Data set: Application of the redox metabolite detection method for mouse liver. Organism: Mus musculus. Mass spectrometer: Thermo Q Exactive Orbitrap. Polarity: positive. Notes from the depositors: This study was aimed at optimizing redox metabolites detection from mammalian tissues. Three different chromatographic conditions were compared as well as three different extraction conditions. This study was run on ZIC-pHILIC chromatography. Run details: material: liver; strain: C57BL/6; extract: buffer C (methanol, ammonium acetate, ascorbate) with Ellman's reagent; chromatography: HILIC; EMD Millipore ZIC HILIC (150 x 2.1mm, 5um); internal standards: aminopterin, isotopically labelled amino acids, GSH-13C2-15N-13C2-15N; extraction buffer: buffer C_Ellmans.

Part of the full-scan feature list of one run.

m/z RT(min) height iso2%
154.134 19.23 2.8e4 -
266.897 19.23 2.7e4 -
388.851 19.23 2.4e4 -
89.107 19.23 2.4e4 -
206.943 19.25 4.2e4 -
346.895 19.25 3.6e4 -
306.902 19.25 3.5e4 -
290.884 19.25 3.4e4 -
308.886 19.28 1.4e5 -
139.018 19.28 7.5e4 -
226.936 19.28 6.4e4 -
292.908 19.28 6.0e4 -
240.931 19.28 4.3e4 -
226.905 19.28 2.8e4 -
414.850 19.30 9.2e4 -
464.843 19.30 3.0e4 -
170.118 19.30 2.8e4 -
412.867 19.30 2.6e4 -
136.076 19.30 2.3e4 -
546.794 19.33 7.4e4 -
98.984 19.33 4.9e4 -
128.948 19.33 4.2e4 -
358.880 19.33 3.1e4 -
396.848 19.33 2.6e4 -
157.086 19.33 2.2e4 -
356.856 19.33 2.2e4 -
586.785 19.35 6.0e4 -
652.758 19.35 5.6e4 -
480.821 19.35 3.8e4 -
398.872 19.35 3.3e4 -
496.820 19.35 3.1e4 -
478.838 19.35 2.7e4 -
286.928 19.38 1.0e5 -
454.842 19.38 6.7e4 -
352.900 19.38 5.2e4 -
144.102 19.38 2.7e4 -
602.784 19.38 2.6e4 -
378.879 19.40 5.0e4 -
378.905 19.40 4.6e4 -
341.885 19.40 3.7e4 -
